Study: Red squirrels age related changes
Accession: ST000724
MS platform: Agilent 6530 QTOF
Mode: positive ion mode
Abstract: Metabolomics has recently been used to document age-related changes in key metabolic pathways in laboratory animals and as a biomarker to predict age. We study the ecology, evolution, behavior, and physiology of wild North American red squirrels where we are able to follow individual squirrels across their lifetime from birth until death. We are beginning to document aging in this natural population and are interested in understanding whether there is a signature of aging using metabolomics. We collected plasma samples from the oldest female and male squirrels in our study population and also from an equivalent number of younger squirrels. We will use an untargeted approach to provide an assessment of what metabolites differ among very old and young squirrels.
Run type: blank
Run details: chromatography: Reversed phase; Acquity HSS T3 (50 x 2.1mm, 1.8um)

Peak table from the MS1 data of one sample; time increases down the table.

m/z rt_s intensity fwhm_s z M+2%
637.736 696 3.5e3 6 - -
635.315 696 1.1e4 6 - -
635.458 696 6.4e3 6 - -
555.652 696 5.1e3 5 2 -
556.025 696 4.9e3 6 - -
637.934 696 3.7e3 5 - -
184.992 696 3.3e3 22 - -
590.545 697 5.1e3 4 - -
590.295 697 4.1e3 5 2 -
568.537 698 3.9e3 6 2 -
568.786 698 5.1e3 5 2 -
596.811 699 3.4e3 7 2 -
310.202 700 8.1e3 6 - -
369.153 702 4.1e3 5 1 -
689.949 703 6.6e3 7 1 -
690.149 703 6.0e3 7 - -
690.351 703 5.5e3 7 - -
211.095 704 8.5e3 5 1 -
575.291 704 3.8e3 6 - -
690.548 704 3.2e3 8 - -
689.749 704 3.1e3 7 - -
171.102 704 3.7e3 5 - -
575.125 704 3.3e3 7 3 -
612.361 706 3.3e3 5 2 -
577.701 708 1.6e4 5 - -
340.179 708 6.0e3 4 2 -
481.252 708 5.5e3 6 - -
481.085 708 5.3e3 5 3 -
657.368 708 4.2e3 4 - -
581.695 708 4.1e3 5 - -
581.896 708 4.0e3 5 - -
726.621 708 3.7e3 5 2 -
726.870 708 3.5e3 6 - -
581.497 708 4.1e3 5 - -
584.690 708 3.9e3 5 - -
329.187 708 3.4e3 4 2 -
857.226 711 3.4e3 6 - -
191.085 711 7.9e3 5 - -
213.066 711 4.5e3 5 1 -
190.086 712 6.3e3 5 - -
212.069 712 4.0e3 6 - -
714.521 712 3.3e3 5 - -
183.099 715 5.2e3 5 - -
143.106 715 3.7e3 5 - -
384.084 715 3.9e3 5 - -
267.124 718 5.0e3 4 - -
539.271 718 2.1e4 5 2 -
365.172 718 2.0e4 5 3 -
370.495 718 7.0e3 5 3 -
547.254 718 6.1e3 5 2 -
555.237 718 4.0e3 6 1 18
360.509 718 3.7e3 4 3 -
555.240 719 3.6e3 6 2 -
211.098 720 1.8e4 5 1 3
333.145 720 4.6e3 6 - -
233.080 720 3.2e3 4 - -
355.128 720 4.9e3 4 1 -
301.120 720 3.2e3 5 1 -
193.086 720 3.1e3 6 - -
643.320 726 1.2e4 5 3 -
572.294 729 2.0e4 6 1 -
572.960 729 1.9e4 6 - -
858.939 729 1.2e4 5 - -
857.939 729 1.2e4 6 - -
646.584 729 4.5e3 5 2 -
691.146 729 4.4e3 5 - -
691.546 729 3.5e3 6 - -
646.832 729 6.4e3 5 2 -
490.967 729 4.0e3 5 - -
691.345 729 3.9e3 6 - -
490.822 729 3.3e3 6 - -
576.290 730 3.1e3 6 3 -
698.786 731 1.7e4 5 2 -
728.359 731 5.7e3 6 3 -
709.776 731 5.1e3 5 2 -
823.614 731 8.8e3 5 - -
823.813 731 5.0e3 5 - -
685.846 731 3.6e3 5 - -
823.213 732 1.4e4 6 - -
823.414 732 1.3e4 6 - -
823.014 732 1.3e4 5 1 -
686.177 732 7.7e3 6 - -
822.815 732 5.4e3 5 - -
686.011 732 5.7e3 5 3 -
322.181 734 1.1e4 5 1 -
362.192 734 3.9e3 4 2 -
354.129 734 3.8e3 5 - -
296.072 734 8.9e3 5 1 11
167.083 735 5.6e3 5 - -
736.975 735 3.4e3 7 - -
614.979 735 3.2e3 5 - -
737.373 735 8.3e3 6 - -
737.174 735 8.0e3 6 1 -
737.573 735 7.2e3 5 - -
737.775 735 4.0e3 5 - -
614.477 736 7.0e3 5 3 -
614.645 736 6.4e3 6 - -
308.166 737 7.3e3 5 1 -
715.019 737 5.5e3 6 - -
857.425 737 1.2e4 5 - -
857.623 737 1.0e4 6 - -
714.686 737 9.3e3 6 - -
151.075 737 8.4e3 10 1 -
858.024 737 4.5e3 6 - -
714.354 737 3.1e3 6 1 -
857.226 738 9.3e3 5 - -
857.827 738 7.6e3 5 - -
714.522 738 6.7e3 6 3 -
355.127 738 1.5e4 7 1 -
633.125 738 1.2e4 6 - -
790.155 738 7.9e3 5 1 -
857.028 738 3.7e3 5 - -
632.925 739 2.2e4 5 - -
632.324 739 1.9e4 6 1 -
790.657 739 1.5e4 5 1 -
790.406 739 1.4e4 5 2 -
223.095 739 3.7e3 6 - -
301.119 740 1.5e4 7 1 -
591.322 740 3.1e3 4 3 -
312.217 743 3.8e3 8 - -
585.272 744 1.8e4 7 1 9
347.162 744 7.7e3 5 - -
519.221 745 4.3e3 5 1 -
303.196 745 4.4e3 6 1 -
216.160 746 3.5e3 5 - -
238.142 747 5.1e3 5 - -
198.149 747 4.2e3 5 - -
195.100 748 1.1e4 6 1 -
155.107 748 5.9e3 5 1 -
126.978 748 6.8e3 100 1 -
774.590 749 5.7e3 6 - -
774.191 749 5.5e3 6 - -
774.784 749 4.0e3 6 - -
773.992 749 3.2e3 6 - -
774.393 750 6.4e3 4 - -
764.169 752 2.2e4 5 - -
763.571 752 1.2e4 5 1 -
954.711 752 7.6e3 5 1 -
954.463 752 6.8e3 5 2 -
955.216 752 3.9e3 5 - -
764.370 752 1.4e4 5 - -
143.960 754 4.5e3 155 - -
142.966 758 4.3e3 259 - -
619.338 759 7.8e3 4 2 -
532.754 760 4.0e3 5 2 -
521.763 760 6.2e3 4 2 -
263.090 761 5.0e3 5 - -
908.801 768 4.1e3 5 3 -
687.595 768 3.4e3 5 2 -
676.668 769 5.3e3 5 3 -
184.992 769 4.1e3 85 - -
552.010 770 6.0e3 6 2 -
730.354 771 9.2e3 5 3 -
552.259 771 8.2e3 5 2 -
555.999 771 5.0e3 6 2 -
556.253 771 5.0e3 6 2 -
548.515 771 4.1e3 6 2 -
548.763 771 3.1e3 7 - -
724.698 772 5.6e3 6 - -
482.735 772 1.2e4 5 2 -
126.980 773 5.7e3 5 - -
792.392 777 8.0e3 5 - -
989.743 777 5.7e3 6 1 -
818.914 778 1.6e4 5 - -
656.130 778 1.5e4 5 - -
819.913 778 1.4e4 5 - -
791.994 778 1.2e4 5 1 -
791.793 778 1.1e4 6 1 -
792.193 778 1.0e4 5 - -
989.492 778 5.5e3 6 2 -
791.596 778 5.1e3 6 - -
990.243 778 3.3e3 5 - -
655.331 778 1.9e4 5 1 -
792.593 778 4.3e3 5 - -
302.233 780 1.2e4 10 1 -
492.229 781 6.0e3 5 3 -
729.858 781 3.9e3 5 2 -
486.907 781 3.5e3 5 3 -
479.580 781 3.4e3 4 - -
540.529 788 3.5e3 7 - -
540.278 789 3.4e3 7 2 -
332.244 789 3.5e3 5 1 -
225.112 790 6.6e3 5 1 -
185.117 790 3.8e3 6 - -
314.234 792 3.6e3 5 - -
591.318 793 1.0e4 5 1 -
275.065 793 6.9e3 5 1 -
191.107 794 2.0e4 5 1 -
269.140 794 3.9e3 3 1 -
291.032 794 3.3e3 6 1 28
138.034 794 5.8e3 5 - -
723.613 794 3.6e3 6 2 -
205.123 795 1.8e4 6 1 -
222.148 795 3.8e3 5 - -
159.117 795 3.7e3 5 - -
347.162 795 3.1e3 7 1 -
202.146 797 4.0e3 3 - -
609.328 798 1.2e4 6 2 -
224.127 798 4.4e3 6 - -
202.144 798 3.4e3 6 - -
491.753 798 3.5e3 4 2 -
332.070 799 1.9e4 5 1 8
609.077 799 8.1e3 6 2 -
593.333 799 5.6e3 6 1 11
811.768 799 3.4e3 5 3 -
237.112 801 5.9e3 6 1 -
302.233 802 5.3e3 7 - -
177.127 803 4.5e3 4 - -
184.990 805 4.4e3 37 - -
259.085 811 1.7e4 5 1 -
595.350 812 6.3e3 5 1 -
369.146 816 1.2e4 6 1 -
361.202 816 9.3e3 5 1 8
601.961 818 3.3e3 5 3 -
483.246 819 3.8e3 4 - -
482.994 819 3.4e3 5 2 -
946.009 820 5.3e3 5 2 -
347.161 820 1.8e4 5 1 4
237.110 820 4.2e3 4 1 -
236.073 822 8.9e3 5 - -
214.091 822 7.9e3 5 - -
224.129 824 3.6e3 6 - -
851.063 826 2.1e4 5 3 -
648.284 826 4.1e3 5 2 -
648.034 826 3.2e3 5 2 -
858.391 826 1.0e4 5 3 -
299.140 826 5.5e3 6 1 -
464.218 827 9.0e3 5 1 -
583.897 829 4.9e3 5 - -
728.620 830 1.7e4 5 2 -
583.297 830 1.6e4 6 1 -
583.497 830 1.5e4 5 - -
583.097 830 1.2e4 5 1 -
583.696 830 9.2e3 6 - -
203.128 835 7.8e3 5 1 -
185.118 835 1.8e4 5 1 -
299.141 835 4.4e3 6 - -
249.112 844 4.4e3 5 1 -
861.667 845 3.2e3 7 1 -
861.416 845 3.1e3 7 2 -
347.161 847 2.1e4 5 1 5
143.960 848 5.5e3 94 - -
325.212 849 6.4e3 5 1 -
689.844 851 1.2e4 5 2 -
689.597 851 7.5e3 5 2 -
565.263 851 6.2e3 5 1 -
919.123 852 3.5e3 5 3 -
769.071 853 3.9e3 5 3 -
315.136 853 6.8e3 6 1 7
319.117 853 4.3e3 5 - -
205.122 853 3.0e3 7 1 -
755.786 854 3.7e3 5 - -
670.993 854 1.2e4 5 3 -
502.297 854 4.9e3 5 1 9
678.321 855 6.9e3 5 3 -
755.983 855 3.4e3 6 - -
217.086 856 1.1e4 5 1 -
239.070 856 4.4e3 5 - -
216.079 857 3.7e3 3 - -
209.116 859 5.0e3 6 - -
241.141 860 8.2e3 7 1 -
230.175 861 5.6e3 5 - -
212.164 861 5.4e3 5 - -
338.233 861 3.4e3 5 - -
252.157 862 8.2e3 5 - -
237.112 862 4.3e3 4 - -
248.168 863 4.5e3 5 - -
255.125 863 3.4e3 5 - -
277.105 863 6.2e3 4 1 -
310.142 864 4.8e3 5 1 -
265.143 867 2.0e4 5 1 -
264.136 867 1.5e4 6 - -
287.126 867 1.3e4 6 1 5
163.112 867 1.1e4 6 1 -
247.133 867 7.8e3 5 - -
263.128 867 7.7e3 6 - -
151.075 867 5.2e3 6 - -
197.115 870 1.0e4 5 1 -
107.029 873 3.3e3 524 - -
314.233 876 6.1e3 5 - -
213.146 876 4.8e3 6 - -
563.248 877 4.8e3 5 1 -
347.222 877 3.5e3 6 - -
365.233 878 3.6e3 5 1 -
149.004 878 3.3e3 54 - -
315.136 878 7.7e3 5 1 -
214.180 879 7.4e3 6 1 -
268.189 880 6.3e3 6 - -
236.162 880 4.7e3 6 - -
261.112 883 1.4e4 5 1 -
182.118 884 8.7e3 6 1 -
310.108 884 5.0e3 5 - -
301.142 885 4.1e3 5 1 -
172.977 886 1.2e4 676 - -
358.259 887 7.6e3 8 1 -
158.006 887 3.4e3 65 - -
358.261 887 7.2e3 7 1 -
549.268 888 3.1e3 5 1 -
191.164 889 5.5e3 7 - -
59.050 889 4.2e3 7 - -
115.112 890 3.3e3 7 - -
238.178 891 8.2e3 5 - -
216.196 892 8.5e3 5 - -
365.243 893 4.0e3 6 - -
281.140 893 4.9e3 5 1 -
321.132 894 9.8e3 5 1 -
551.212 894 3.5e3 5 1 -
389.164 895 9.7e3 5 1 37
405.137 896 4.6e3 4 2 -
143.959 897 5.3e3 4 - -
219.173 900 3.4e3 6 1 -
209.117 901 3.5e3 5 - -
219.175 901 4.0e3 6 1 -
239.128 906 5.1e3 6 1 -
158.008 908 3.3e3 246 - -
245.080 910 1.7e4 5 1 -
209.117 910 6.4e3 6 - -
177.056 910 6.0e3 5 1 -
657.684 912 5.3e3 5 3 -
347.187 913 4.7e3 4 1 13
334.238 915 7.3e3 5 1 -
219.174 916 4.6e3 5 1 -
490.208 918 5.8e3 5 1 -
233.118 922 1.6e4 5 1 -
397.216 922 3.3e3 5 1 14
413.138 925 8.4e3 14 1 -
232.191 926 4.9e3 5 - -
158.154 926 2.2e4 5 1 -
180.136 927 9.5e3 6 1 -
255.163 927 3.9e3 4 - -
480.176 927 3.5e3 14 1 14
357.204 927 1.8e4 5 1 5
489.174 927 5.5e3 14 - -
271.206 928 1.5e4 12 1 -
584.261 929 3.9e3 6 - -
583.255 929 3.9e3 6 - -
616.254 929 3.4e3 5 1 -
328.249 930 1.8e4 5 1 -
219.139 931 9.3e3 5 1 -
310.109 937 1.3e4 5 1 -
315.136 937 3.6e3 6 - -
328.249 938 1.3e4 6 - -
331.117 938 3.2e3 6 - -
184.989 939 5.1e3 128 - -
251.127 943 5.3e3 6 - -
126.978 947 8.7e3 476 - -
374.025 947 3.5e3 4 - -
97.969 948 6.3e3 552 - -
142.966 948 5.3e3 418 - -
439.196 949 4.1e3 5 - -
247.130 951 4.0e3 6 - -
320.083 953 4.8e3 5 - -
241.108 953 1.9e4 5 1 3
138.550 953 1.6e4 5 1 4
336.054 953 1.2e4 5 1 14
260.082 953 1.0e4 4 2 -
279.060 953 7.2e3 5 1 -
325.061 953 6.0e3 5 - -
118.036 953 3.9e3 6 - -
160.545 954 1.3e4 5 2 -
503.190 954 1.0e4 3 - -
255.124 954 6.3e3 3 - -
535.128 954 5.1e3 4 1 -
759.254 954 4.6e3 3 1 16
139.052 954 3.5e3 5 - -
519.156 954 6.1e3 5 - -
285.072 955 7.0e3 6 - -
509.149 956 7.7e3 4 1 10
277.142 956 8.2e3 5 1 -
274.184 956 5.4e3 6 1 -
739.242 956 4.3e3 4 - -
230.094 957 1.2e4 7 - -
367.075 957 1.0e4 5 1 -
326.049 957 9.9e3 9 - -
248.129 957 9.3e3 5 - -
517.177 957 3.2e3 3 - -
155.542 957 2.2e4 5 2 -
499.145 957 1.3e4 4 1 -
315.056 957 9.5e3 5 - -
250.077 957 9.4e3 4 2 -
310.079 957 7.2e3 5 - -
275.067 957 6.6e3 5 1 -
729.239 957 6.6e3 4 1 15
357.067 957 4.5e3 6 1 -
333.096 957 4.4e3 6 - -
342.100 957 3.4e3 6 1 -
269.057 957 3.1e3 6 1 -
369.078 958 3.9e3 5 - -
351.104 958 3.6e3 6 1 -
135.029 958 9.2e3 6 - -
209.117 959 3.9e3 4 - -
209.119 959 3.1e3 11 - -
509.356 961 5.5e3 4 1 -
739.666 963 4.9e3 9 - -
740.238 963 3.9e3 9 - -
862.945 964 7.6e3 8 3 -
739.810 964 6.8e3 9 - -
245.116 964 5.8e3 5 - -
271.088 964 4.2e3 5 - -
740.091 964 6.0e3 9 - -
